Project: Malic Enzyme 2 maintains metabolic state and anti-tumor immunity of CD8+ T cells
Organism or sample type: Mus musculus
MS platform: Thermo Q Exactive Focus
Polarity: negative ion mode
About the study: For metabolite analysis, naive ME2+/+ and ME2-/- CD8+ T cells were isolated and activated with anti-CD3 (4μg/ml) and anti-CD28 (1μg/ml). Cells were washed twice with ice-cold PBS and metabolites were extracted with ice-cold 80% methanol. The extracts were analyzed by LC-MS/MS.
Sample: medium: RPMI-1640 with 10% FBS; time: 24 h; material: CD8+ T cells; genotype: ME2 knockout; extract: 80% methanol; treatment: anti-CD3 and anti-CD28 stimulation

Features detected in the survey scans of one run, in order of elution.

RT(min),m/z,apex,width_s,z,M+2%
14.35,132.947,1.8e5,22,-,-
14.35,488.783,1.8e5,19,-,-
14.35,514.819,1.8e5,16,-,-
14.35,532.809,1.6e5,15,-,-
14.35,630.786,1.6e5,15,-,-
14.35,478.840,1.5e5,12,-,-
14.35,298.900,1.4e5,8,-,-
14.35,590.815,1.4e5,15,-,-
14.35,524.845,1.3e5,14,-,-
14.35,586.760,1.3e5,13,-,-
14.37,392.018,1.5e6,6,-,-
14.37,376.907,7.6e5,21,-,-
14.37,429.974,7.5e5,6,-,-
14.37,238.994,7.0e5,25,-,-
14.37,334.839,6.8e5,17,-,-
14.37,640.961,6.0e5,5,-,-
14.37,370.947,5.6e5,23,-,-
14.37,156.996,4.3e5,14,-,-
14.37,334.896,3.5e5,21,-,-
14.37,572.861,3.5e5,17,-,-
14.37,700.983,3.4e5,5,-,-
14.37,450.845,3.2e5,17,-,-
14.37,354.916,2.7e5,23,-,-
14.37,434.814,2.6e5,13,-,-
14.37,738.938,2.5e5,5,-,-
14.37,254.891,2.4e5,17,-,-
14.37,322.899,2.2e5,13,-,-
14.37,156.998,2.1e5,9,-,-
14.37,678.917,1.9e5,5,-,-
14.37,378.905,1.8e5,21,-,-
14.37,587.031,1.6e5,5,-,-
14.37,274.178,1.5e5,6,-,-
14.37,313.045,1.4e5,5,-,-
14.37,486.890,1.4e5,20,-,-
14.37,282.886,1.4e5,6,-,-
14.39,236.862,1.0e6,18,-,-
14.39,675.988,5.2e5,5,-,-
14.39,216.995,3.7e5,24,-,-
14.39,700.059,3.6e5,5,-,-
14.39,196.995,3.1e5,14,-,-
14.39,238.860,2.4e5,16,-,-
14.39,798.036,2.1e5,5,-,-
14.39,362.891,2.1e5,20,-,-
14.39,323.029,1.7e5,8,-,-
14.39,100.965,1.5e5,22,-,-
14.39,116.979,1.5e5,18,-,-
14.39,154.948,1.4e5,30,-,-
14.39,248.925,1.4e5,8,-,-
14.39,384.997,1.4e5,6,-,-
14.41,578.011,1.9e6,6,1,-
14.41,760.081,8.5e5,6,1,-
14.41,192.958,8.4e5,5,-,-
14.41,300.050,3.6e5,9,-,-
14.41,347.041,2.8e5,8,-,-
14.41,432.874,2.4e5,20,-,-
14.41,116.960,2.4e5,24,-,-
14.41,292.828,2.0e5,8,-,-
14.41,73.567,2.0e5,5,-,-
14.41,120.017,1.4e5,28,-,-
14.41,472.751,1.4e5,19,-,-
14.43,115.004,1.2e6,9,-,-
14.43,413.979,9.3e5,6,-,-
14.43,371.539,7.4e5,6,-,-
14.43,629.136,6.6e5,6,-,-
14.43,160.950,5.3e5,18,-,-
14.43,318.865,3.2e5,10,-,-
14.43,230.914,2.7e5,20,-,-
14.43,290.968,2.0e5,5,-,-
14.43,562.037,2.0e5,8,-,-
14.43,117.020,1.8e5,8,-,-
14.43,416.842,1.8e5,10,-,-
14.43,401.131,1.6e5,6,-,-
14.43,256.939,1.4e5,25,-,-
14.43,451.935,1.3e5,6,-,-
14.43,165.020,1.3e5,6,-,-
14.45,78.959,1.3e6,5,-,-
14.45,333.060,1.3e6,5,-,-
14.45,278.930,1.1e6,21,-,-
14.45,76.970,8.1e5,10,-,-
14.45,375.039,7.4e5,5,1,-
14.45,161.046,6.4e5,8,-,-
14.45,220.888,4.6e5,5,-,-
14.45,236.919,4.6e5,10,-,-
14.45,172.958,4.1e5,18,-,-
14.45,225.062,3.1e5,10,-,-
14.45,71.014,2.7e5,8,-,-
14.45,264.914,2.6e5,8,-,-
14.45,280.928,2.5e5,8,-,-
14.45,236.993,1.6e5,8,-,-
14.45,276.854,1.5e5,6,-,-
14.45,649.102,1.4e5,9,-,-
14.47,106.041,8.0e5,13,-,-
14.47,322.045,6.2e5,5,-,-
14.47,360.049,5.9e5,5,-,-
14.47,272.089,4.9e5,6,-,-
14.47,201.021,2.3e5,5,-,-
14.47,307.115,1.9e5,5,-,-
14.50,467.036,1.7e6,5,-,-
14.50,259.023,1.4e6,8,-,-
14.50,88.988,1.2e6,13,-,-
14.50,262.956,8.7e5,7,-,-
14.50,176.984,8.6e5,7,-,-
14.50,83.025,8.2e5,10,-,-
14.50,359.065,7.3e5,5,-,-
14.50,171.103,6.5e5,158,-,-
14.50,292.915,5.9e5,6,-,-
14.50,214.940,2.6e5,4,-,-
14.50,288.084,2.1e5,5,-,-
14.50,166.984,1.4e5,46,-,-
14.52,214.892,1.2e6,6,-,-
14.52,422.088,1.1e6,5,-,-
14.52,330.880,1.1e6,8,-,-
14.52,276.950,9.2e5,6,-,-
14.52,396.909,9.1e5,6,-,-
14.52,254.959,8.9e5,10,-,-
14.52,236.874,7.8e5,6,-,-
14.52,254.885,7.7e5,7,-,-
14.52,236.949,7.2e5,9,-,-
14.52,390.818,4.4e5,5,-,-
14.54,614.762,1.7e6,6,-,-
14.54,396.826,1.7e6,7,-,-
14.54,450.839,1.2e6,5,-,-
14.54,191.020,1.2e6,6,-,-
14.54,356.833,1.1e6,7,-,-
14.54,538.767,1.1e6,7,-,-
14.54,334.851,9.6e5,6,-,-
14.54,570.798,9.4e5,5,-,-
14.54,560.749,7.8e5,6,-,-
14.54,240.947,6.8e5,12,-,-
14.54,96.973,6.5e5,10,-,-
14.54,418.808,4.9e5,5,-,-
14.54,336.878,4.1e5,6,-,-
14.54,296.887,4.0e5,6,-,-
14.56,292.924,2.2e6,5,-,-
14.56,636.744,1.6e6,6,-,-
14.56,674.782,1.6e6,5,-,-
14.56,158.926,1.6e6,7,-,-
14.56,592.780,1.5e6,6,-,-
14.56,218.933,1.4e6,8,-,-
14.56,658.726,1.3e6,5,-,-
14.56,816.724,8.4e5,5,-,-
14.56,178.940,6.9e5,8,-,-
14.56,606.775,6.2e5,5,-,-
14.56,316.740,5.8e5,11,-,-
14.56,118.952,4.5e5,9,-,-
14.56,184.986,4.2e5,7,-,-
14.56,450.830,4.2e5,5,-,-
14.58,549.800,2.3e6,5,-,-
14.58,527.818,2.2e6,5,-,-
14.58,448.005,2.1e6,8,-,-
14.58,322.849,2.1e6,6,-,-
14.58,516.826,2.1e6,5,-,-
14.58,467.838,2.1e6,5,-,-
14.58,571.782,1.8e6,5,-,-
14.58,460.818,1.7e6,7,-,-
14.58,429.840,1.6e6,5,-,-
14.58,565.815,1.4e6,3,-,-
14.58,636.786,1.4e6,5,-,-
14.58,426.857,1.3e6,8,-,-
14.58,338.892,1.3e6,6,-,-
14.58,470.822,1.2e6,9,-,-
14.58,482.801,1.2e6,7,-,-
14.58,300.867,1.2e6,6,-,-
14.58,438.837,1.1e6,5,-,-
14.58,418.850,9.8e5,6,-,-
14.58,366.920,9.3e5,9,-,-
14.58,404.876,9.1e5,7,-,-
14.58,545.982,8.8e5,6,-,-
14.58,519.789,8.3e5,5,-,-
14.58,567.964,8.3e5,5,-,-
14.58,200.922,8.1e5,6,-,-
14.58,480.833,7.8e5,6,-,-
14.58,196.951,7.6e5,6,-,-
14.58,530.780,7.5e5,5,-,-
14.58,458.851,7.2e5,5,-,-
14.58,346.057,6.9e5,6,-,-
14.58,80.963,6.8e5,14,-,-
14.58,860.688,6.4e5,5,-,-
14.58,360.874,5.6e5,6,-,-
14.58,278.932,5.6e5,11,-,-
14.58,568.777,4.8e5,5,-,-
14.60,522.877,2.3e6,8,-,-
14.60,560.790,2.2e6,6,-,-
14.60,784.693,2.2e6,6,-,-
14.60,582.773,2.2e6,5,-,-
14.60,391.843,2.0e6,6,-,-
14.60,582.814,2.0e6,7,-,-
14.60,746.737,1.9e6,5,-,-
14.60,473.846,1.8e6,6,-,-
14.60,384.823,1.3e6,9,-,-
14.60,574.786,1.3e6,7,-,-
14.60,421.854,1.2e6,6,-,-
14.60,514.806,1.2e6,6,-,-
14.60,724.755,1.2e6,6,-,-
14.60,276.941,1.1e6,15,-,-
14.60,560.832,1.0e6,6,-,-
14.60,664.818,9.6e5,6,-,-
14.60,544.817,9.5e5,6,-,-
14.60,459.809,7.7e5,5,-,-
14.60,344.831,7.5e5,6,-,-
